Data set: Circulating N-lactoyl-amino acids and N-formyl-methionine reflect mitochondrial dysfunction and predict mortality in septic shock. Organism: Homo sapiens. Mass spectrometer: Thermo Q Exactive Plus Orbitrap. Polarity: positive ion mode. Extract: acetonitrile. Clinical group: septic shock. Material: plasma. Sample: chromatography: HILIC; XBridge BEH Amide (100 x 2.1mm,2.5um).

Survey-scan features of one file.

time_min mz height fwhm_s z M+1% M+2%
1.41 123.079 3.6e8 4 - - -
1.41 124.087 1.9e8 5 - - -
1.41 81.045 1.1e7 5 - - -
1.41 139.074 4.2e6 5 - - -
1.41 137.095 2.1e6 5 - - -
1.46 346.122 1.4e7 5 1 17 4
1.46 264.084 1.3e7 5 1 12 -
1.46 125.060 7.5e6 6 1 7 -
1.46 228.086 5.5e6 5 1 10 -
1.46 151.075 4.7e6 5 1 9 -
1.46 198.058 2.5e6 3 1 11 -
1.46 137.060 1.2e6 8 - - -
1.48 242.102 8.6e7 5 1 12 1
1.48 118.050 3.8e7 6 1 5 -
1.48 199.096 1.9e7 5 1 12 -
1.48 794.605 1.9e7 6 1 48 19
1.48 163.075 1.4e7 5 1 11 -
1.48 834.599 9.8e6 6 1 54 -
1.48 224.092 9.3e6 5 1 11 -
1.48 766.574 7.6e6 7 1 44 -
1.48 792.589 5.2e6 6 1 49 -
1.48 181.086 3.8e6 5 1 11 -
1.48 832.584 3.0e6 6 1 61 -
1.48 818.605 2.8e6 5 1 45 -
1.48 820.619 2.4e6 6 1 61 -
1.48 259.129 2.2e6 5 1 13 -
1.48 149.117 2.1e6 7 1 8 -
1.48 135.080 1.3e6 6 - - -
1.50 782.569 1.6e8 7 1 49 -
1.50 810.599 5.3e7 7 1 49 21
1.50 808.583 3.1e7 7 1 48 -
1.50 806.568 2.9e7 7 1 48 -
1.50 86.950 9.0e6 7 - - -
1.50 768.589 8.1e6 7 1 45 27
1.50 836.613 4.6e6 7 1 49 29
1.50 87.062 4.3e6 6 - - -
1.50 363.216 2.9e6 7 1 25 -
1.50 796.583 2.1e6 7 1 52 -
1.50 822.634 2.0e6 7 1 57 24
1.50 86.949 1.6e6 6 - - -
1.52 780.553 8.0e6 7 1 52 -
1.52 87.510 1.3e6 5 - - -
1.54 756.553 1.0e7 7 1 47 -
1.54 772.584 3.1e6 7 1 51 -
1.54 87.174 2.3e6 7 - - -
1.54 373.157 2.0e6 8 - - -
1.56 758.569 2.7e8 7 1 46 -
1.56 760.583 1.3e8 8 1 40 10
1.56 786.599 6.1e7 9 1 48 18
1.56 732.553 2.3e7 7 1 45 23
1.56 84.283 1.6e7 6 - - -
1.56 84.507 6.2e6 3 1 3 -
1.56 184.073 3.4e6 14 1 6 -
1.56 87.398 3.2e6 7 - - -
1.56 84.619 2.7e6 6 - - -
1.56 84.282 2.5e6 7 - - -
1.56 746.568 2.4e6 7 1 46 15
1.56 744.553 2.2e6 8 1 43 -
1.56 730.537 2.1e6 6 1 57 -
1.56 744.589 2.0e6 7 1 36 -
1.56 768.552 1.9e6 8 1 55 -
1.56 740.522 1.5e6 6 1 50 -
1.58 84.284 1.4e7 7 - - -
1.58 294.160 2.7e6 5 1 15 -
1.58 746.604 2.1e6 9 1 43 11
1.58 706.537 1.8e6 6 1 43 -
1.58 338.053 1.7e6 8 1 12 -
1.60 195.088 2.3e6 6 - - -
1.60 258.097 2.3e6 7 1 13 -
1.60 114.091 2.0e6 5 1 9 -
1.62 207.149 2.2e7 6 1 12 -
1.62 199.040 2.1e7 6 1 5 32
1.62 701.558 1.8e7 6 1 43 -
1.62 703.574 1.6e7 6 1 43 10
1.62 403.361 1.2e7 6 1 26 4
1.62 439.099 8.0e6 6 1 20 8
1.62 401.152 6.9e6 6 1 21 4
1.62 214.089 6.6e6 7 1 10 4
1.62 199.108 6.1e6 8 1 9 -
1.62 426.357 5.4e6 6 1 28 -
1.62 675.543 4.9e6 6 1 39 10
1.62 84.508 4.4e6 6 - - -
1.62 729.590 3.4e6 6 1 52 27
1.62 400.342 2.6e6 5 1 32 -
1.62 424.342 2.3e6 6 1 21 -
1.62 398.326 1.9e6 5 1 26 -
1.62 689.558 1.8e6 6 1 42 13
1.62 362.116 1.5e6 6 1 18 -
1.62 151.099 1.4e6 7 1 14 -
1.62 359.142 1.4e6 11 1 19 -
1.62 673.527 1.3e6 5 1 36 -
1.64 381.367 1.7e7 5 1 22 3
1.64 811.666 3.7e6 8 1 50 -
1.64 464.282 2.2e6 6 1 26 -
1.64 517.330 2.2e6 6 - - -
1.64 809.651 1.2e6 6 1 45 -
1.66 524.371 1.7e7 6 1 28 5
1.66 544.339 9.3e6 6 1 31 -
1.66 370.295 5.2e6 6 1 23 -
1.66 365.232 2.9e6 13 1 23 -
1.66 299.139 2.7e6 6 1 21 -
1.66 583.254 2.3e6 6 1 36 -
1.66 546.356 1.8e6 6 1 31 -
1.68 496.339 8.5e7 5 1 26 4
1.68 520.339 2.6e7 5 1 29 -
1.68 522.355 2.4e7 5 1 28 -
1.68 342.264 1.5e7 6 1 22 2
1.68 216.069 6.0e6 12 1 9 4
1.68 344.279 4.4e6 5 1 21 -
1.68 368.279 4.3e6 5 1 23 -
1.68 494.324 3.7e6 6 1 26 -
1.68 502.292 2.5e6 6 1 25 -
1.68 356.279 1.7e6 5 1 21 -
1.68 482.324 1.7e6 6 1 26 -
1.68 478.292 1.7e6 5 1 24 -
1.70 529.399 1.2e7 6 1 36 7
1.70 265.203 7.2e6 6 2 32 -
1.70 340.248 2.6e6 5 1 20 -
1.72 463.232 2.1e6 6 1 27 5
1.74 243.055 7.0e6 41 - - -
1.74 328.248 2.4e6 8 1 18 -
1.76 316.248 9.7e6 8 1 18 2
1.84 245.070 7.0e7 14 1 8 4
1.84 126.012 1.8e6 16 1 4 5
1.92 100.076 1.4e6 17 1 6 -
1.94 118.086 2.4e6 16 1 6 -
1.98 175.086 2.1e6 12 1 11 -
2.04 185.128 2.3e7 16 1 10 -
2.04 126.091 2.0e6 16 1 7 -
2.16 428.069 1.5e7 26 1 16 8
2.16 169.097 5.2e6 23 1 9 -
2.18 455.093 4.3e6 25 1 21 7
2.18 425.083 2.5e6 26 1 21 8
2.18 384.079 1.9e6 26 1 15 10
2.26 153.066 8.4e7 17 1 8 -
2.30 177.066 1.5e6 14 1 11 -
2.32 136.039 5.8e6 12 1 7 -
2.34 160.097 4.5e6 13 1 7 -
2.34 183.113 4.0e6 13 1 10 -
2.34 154.050 2.7e6 13 - - -
2.36 175.048 3.1e6 12 1 8 -
2.54 314.232 7.9e6 39 1 18 -
2.54 167.079 2.0e6 11 1 6 -
2.58 121.072 7.1e6 10 1 2 -
2.58 86.060 2.2e6 21 1 5 -
2.58 312.217 1.5e6 36 1 19 4
2.64 172.040 3.4e6 11 1 5 4
2.64 150.058 1.2e6 12 - - -
2.66 288.217 9.0e6 28 1 16 1
2.66 310.201 8.2e6 28 1 18 2
2.68 291.236 1.1e7 28 1 16 -
2.74 128.082 2.5e6 6 1 6 -
2.91 445.160 1.6e7 21 1 24 4
2.99 154.061 1.5e6 15 1 7 -
3.01 151.061 2.5e6 15 1 6 -
3.01 305.085 1.6e6 12 1 12 -
3.11 114.066 2.8e7 6 - - -
3.11 137.046 7.9e6 6 1 5 -
3.15 286.201 2.1e7 17 1 15 1
3.15 247.144 1.7e7 12 1 15 1
3.15 417.165 2.6e6 41 1 24 -
3.15 188.070 2.4e6 13 1 13 -
3.15 250.104 2.0e6 6 1 13 -
3.15 396.162 1.9e6 6 1 13 -
3.15 257.113 1.5e6 13 1 11 -
3.17 370.172 1.8e6 9 1 16 -
3.19 136.048 5.6e6 11 1 5 5
3.21 249.107 2.2e6 9 1 9 -
3.27 114.066 1.3e9 13 1 0 -
3.27 227.125 1.8e8 10 1 9 -
3.27 115.069 5.9e7 13 1 2 -
3.27 115.063 1.4e7 14 1 4 -
3.27 228.122 4.1e6 10 1 4 -
3.27 332.243 2.1e6 18 - - -
3.29 339.141 1.2e6 13 - - -
3.31 114.062 6.9e6 13 1 6 -
3.31 114.072 3.3e6 14 - - -
3.33 114.063 7.0e6 7 - - -
3.33 114.026 1.6e6 9 - - -
3.33 114.080 1.5e6 14 - - -
3.35 114.106 1.5e6 14 - - -
3.35 284.185 1.3e6 15 - - -
3.37 166.072 2.7e6 11 1 6 -
3.37 312.130 1.7e6 12 1 17 -
3.41 153.066 1.8e6 5 - - -
3.43 142.086 5.4e6 12 1 8 -
3.45 260.185 1.1e7 12 1 14 1
3.45 247.092 8.6e6 10 1 9 1
3.45 115.050 8.3e6 10 1 4 -
3.45 139.050 1.3e6 10 - - -
3.47 271.092 7.8e6 10 1 13 1
3.47 116.107 2.3e6 5 1 6 -
3.47 257.149 1.9e6 8 1 12 -
3.53 443.144 1.5e6 18 - - -
3.55 181.053 1.3e7 11 1 6 5
3.55 163.042 2.3e6 10 1 7 4
3.55 165.077 2.1e6 10 1 7 -
3.59 112.051 1.3e6 10 1 4 13
3.61 705.840 1.3e6 10 1 15 -
3.63 130.050 2.9e6 13 - - -
3.63 245.149 1.5e6 6 1 10 -
3.67 226.093 9.3e7 9 1 9 -
3.67 152.057 3.7e7 9 1 6 -
3.67 243.134 1.2e7 7 1 11 1
3.67 100.051 1.0e7 9 1 4 2
3.67 332.243 2.2e6 10 1 18 -
3.67 227.091 1.6e6 9 - - -
3.67 280.154 1.3e6 8 1 19 -
3.69 265.118 6.2e7 6 1 14 1
3.69 130.050 8.0e6 5 1 5 -
3.69 304.212 4.5e6 9 1 16 2
3.69 713.066 3.6e6 20 1 11 82
3.69 711.069 3.1e6 20 1 12 -
3.69 338.050 2.4e6 20 - - -
3.69 345.126 2.1e6 6 1 22 -
3.69 340.047 1.9e6 20 - - -
3.69 84.044 1.8e6 6 1 6 -
3.69 248.092 1.7e6 6 1 17 -
3.69 717.060 1.7e6 20 1 5 39
3.69 446.053 1.5e6 19 - - -
3.69 709.072 1.5e6 20 1 12 -
3.69 336.053 1.3e6 20 - - -
3.69 129.066 1.3e6 7 1 6 -
3.69 444.056 1.3e6 20 - - -
3.71 240.102 4.3e6 11 1 16 -
3.75 550.137 3.2e6 7 1 28 5
3.75 567.164 2.5e6 7 1 29 5
3.75 169.061 1.7e6 10 - - -
3.77 130.061 2.4e7 8 1 4 1
3.77 466.316 2.2e6 6 1 29 5
3.79 271.092 3.6e6 8 1 11 2
3.79 175.071 1.6e6 8 1 7 -
3.81 255.226 3.4e7 8 1 12 1
3.83 246.170 5.5e6 11 1 13 -
3.83 146.027 2.3e6 6 1 5 -
3.85 162.055 4.4e6 5 1 9 -
3.85 146.118 1.5e6 7 1 7 -
3.87 257.226 3.6e6 6 1 21 -
3.87 134.060 1.9e6 5 1 8 -
3.95 435.161 6.5e7 7 1 19 3
3.95 440.116 5.1e7 9 1 18 4
3.95 242.102 2.8e7 6 1 12 1
3.95 418.134 8.9e6 6 1 18 3
3.95 476.187 7.6e6 7 1 19 4
3.95 118.050 7.1e6 7 1 4 -
3.95 456.090 5.1e6 11 1 18 7
3.95 163.075 3.8e6 6 1 10 -
3.95 199.096 2.8e6 6 1 11 -
3.95 125.060 1.8e6 6 1 6 -
3.95 224.092 1.5e6 6 1 11 -
3.95 857.243 1.4e6 6 1 37 8
4.01 522.154 1.5e6 5 1 27 -
4.02 622.224 9.5e6 6 1 31 7
4.02 118.123 2.0e6 5 1 7 -
4.06 205.097 5.6e7 7 1 12 1
4.06 188.070 4.3e7 7 1 12 1
4.06 560.306 6.5e6 5 1 30 6
4.06 583.213 5.1e6 6 1 29 8
4.06 159.092 2.2e6 7 - - -
4.08 259.049 9.9e7 5 1 9 4
4.08 175.071 3.4e7 8 1 7 1
4.08 103.054 8.2e6 3 1 9 -
4.08 126.012 2.1e6 5 - - -
4.08 281.031 1.8e6 6 1 10 5
4.08 565.261 1.6e6 6 1 31 -
4.08 146.060 1.6e6 5 1 10 -
4.10 118.065 3.0e6 9 1 9 13
4.10 149.060 2.7e6 8 1 10 -
4.10 107.049 2.1e6 5 1 9 -
4.10 227.079 1.7e6 7 1 9 -
4.12 166.086 2.4e8 8 1 10 -
4.12 120.081 1.3e8 8 1 0 -
4.12 121.084 1.1e7 8 1 4 -
4.12 131.049 2.3e6 7 1 12 -
4.14 235.173 3.3e7 7 1 12 1
4.14 281.113 2.1e7 5 1 13 1
4.14 232.154 1.7e7 9 1 13 1
4.14 209.092 9.7e6 7 1 11 -
4.14 303.095 9.7e6 5 1 13 -
4.14 192.105 4.3e6 7 1 8 -
4.14 175.078 3.1e6 7 1 10 -
4.14 319.069 2.3e6 5 1 12 -
4.14 192.065 2.1e6 8 1 12 -
4.14 231.074 1.9e6 7 1 12 -
4.14 446.192 1.7e6 5 1 28 -
4.14 339.166 1.4e6 5 1 20 -
4.16 86.096 4.1e6 5 - - -
4.16 296.149 3.8e6 7 1 13 -
4.16 114.066 3.3e6 7 - - -
4.24 132.102 1.9e8 7 1 0 -
4.24 86.096 6.5e7 7 1 0 -
4.24 133.105 1.3e7 7 1 2 -
4.24 87.100 3.9e6 7 1 2 -
4.24 799.842 1.6e6 5 1 20 3
4.24 358.207 1.5e6 5 1 12 -
4.24 942.940 1.3e6 7 1 34 -
4.26 908.955 1.2e7 7 1 26 6
4.26 115.087 2.0e6 12 1 6 -
4.26 314.180 1.3e6 6 1 13 -
4.30 577.185 5.0e7 8 1 31 5
4.30 794.887 1.6e7 7 1 19 3
4.30 777.860 7.1e6 7 1 20 3
4.30 607.195 1.2e6 7 1 31 7
4.32 576.106 4.2e6 11 1 25 8
4.32 253.128 2.0e6 6 1 11 17
4.32 582.126 2.0e6 9 1 17 7
4.32 270.154 1.6e6 6 1 11 -
4.34 202.118 4.2e7 9 1 9 -
4.34 481.132 3.0e7 7 1 22 8
4.34 241.070 2.3e7 7 2 21 -
4.34 142.086 6.1e6 7 1 7 -
4.34 242.067 1.8e6 6 2 21 -
4.34 396.043 1.6e6 7 1 13 10
4.34 565.184 1.3e6 6 1 26 5
4.36 276.180 5.1e6 6 1 13 -
4.36 220.118 2.6e6 6 1 10 -
4.36 503.114 2.3e6 10 1 22 7
4.38 246.108 2.3e7 7 1 9 1
4.38 209.102 2.2e6 5 1 8 -
4.38 231.084 1.3e6 5 - - -
4.42 84.081 4.2e6 4 1 10 -
4.44 86.096 2.6e7 6 1 6 -
4.44 199.063 2.0e6 7 1 7 5
4.46 130.086 4.3e7 7 1 7 -
4.46 84.081 6.9e6 5 1 6 -
4.46 172.097 1.9e6 7 1 9 -
4.46 148.097 1.6e6 6 1 6 -
4.48 244.079 2.8e6 10 1 10 -
4.48 104.107 2.5e6 5 - - -
4.48 492.143 1.4e6 8 1 26 -
4.50 146.081 1.7e7 6 1 6 1
4.50 302.196 2.7e6 11 1 16 -
4.50 262.038 2.4e6 10 1 9 4
4.50 128.071 1.6e6 6 1 6 6
4.50 204.087 1.3e6 10 1 8 -
4.52 426.100 1.5e7 5 1 18 3
4.52 168.063 8.2e6 5 1 7 -
4.52 228.086 4.3e6 12 - - -
4.52 139.050 1.6e6 7 - - -
4.54 86.060 2.3e7 4 1 7 -
4.54 158.117 3.0e6 7 1 8 -
4.56 218.139 3.2e7 7 1 11 1
4.56 221.157 2.4e7 7 1 10 1
4.56 150.058 2.4e7 6 1 5 5
4.56 133.032 7.3e6 6 1 6 4
4.58 104.107 7.0e7 12 - - -
4.58 374.035 1.7e6 14 1 14 8
4.61 241.070 1.7e8 8 2 22 -
4.61 481.132 1.5e8 8 1 22 8
4.61 242.067 1.4e7 8 2 22 -
4.61 421.145 3.5e6 12 1 20 -
4.61 396.042 2.7e6 8 1 18 8
4.61 118.081 1.5e6 9 - - -
4.61 961.256 1.5e6 6 1 63 28
4.63 86.096 8.0e6 8 - - -
4.63 598.210 3.7e6 5 1 29 13
4.63 257.147 3.6e6 7 1 10 -
4.65 118.086 3.3e8 8 1 0 -
4.65 235.165 5.5e7 6 1 10 1
4.65 261.181 3.5e7 5 1 12 1
4.65 119.090 1.9e7 8 1 2 -
4.65 221.186 7.0e6 9 1 11 -
4.65 287.196 7.0e6 6 1 13 -
4.65 283.162 1.3e6 6 - - -
4.67 140.068 4.7e6 8 1 5 -
4.67 247.201 4.3e6 9 1 13 -
4.67 166.083 1.4e6 7 - - -
4.69 144.102 1.4e8 8 1 0 -
4.69 145.105 1.1e7 8 1 3 -
4.69 503.113 3.2e6 14 1 22 -
4.71 182.081 1.1e7 5 - - -
4.71 176.139 4.5e6 6 1 7 -
4.71 202.155 2.8e6 6 1 9 -
4.71 178.086 2.2e6 7 1 10 -
4.71 434.129 1.3e6 9 1 16 -
4.73 98.096 3.4e6 6 1 7 -
4.73 258.097 1.7e6 8 1 12 -
4.73 451.155 1.4e6 8 1 17 -
4.77 104.107 2.7e8 7 1 0 -
4.77 105.110 1.4e7 7 1 3 -
4.77 456.111 5.6e6 7 1 19 3
4.77 615.203 2.1e6 6 1 27 -
4.79 182.081 7.6e7 7 1 9 -
4.79 165.055 1.6e7 6 1 10 1
4.79 136.076 1.4e7 6 1 9 -
4.79 123.044 5.0e6 7 1 7 -
4.79 119.049 2.7e6 5 1 8 -
4.79 147.044 2.3e6 7 1 8 -
4.79 91.054 1.3e6 8 1 8 -
4.81 138.055 2.5e7 5 1 8 -
4.81 246.108 1.1e7 7 1 9 -
4.81 148.097 2.0e6 4 - - -
4.83 180.049 2.9e6 7 - - -
4.83 119.016 2.1e6 4 1 5 4
4.83 171.076 1.5e6 8 - - -
4.85 72.081 3.6e7 5 1 5 -
4.85 563.169 1.7e7 7 1 29 5
4.85 158.067 2.2e6 13 1 5 -
4.87 160.097 1.0e7 7 1 8 -
4.87 148.097 6.4e6 6 1 6 -
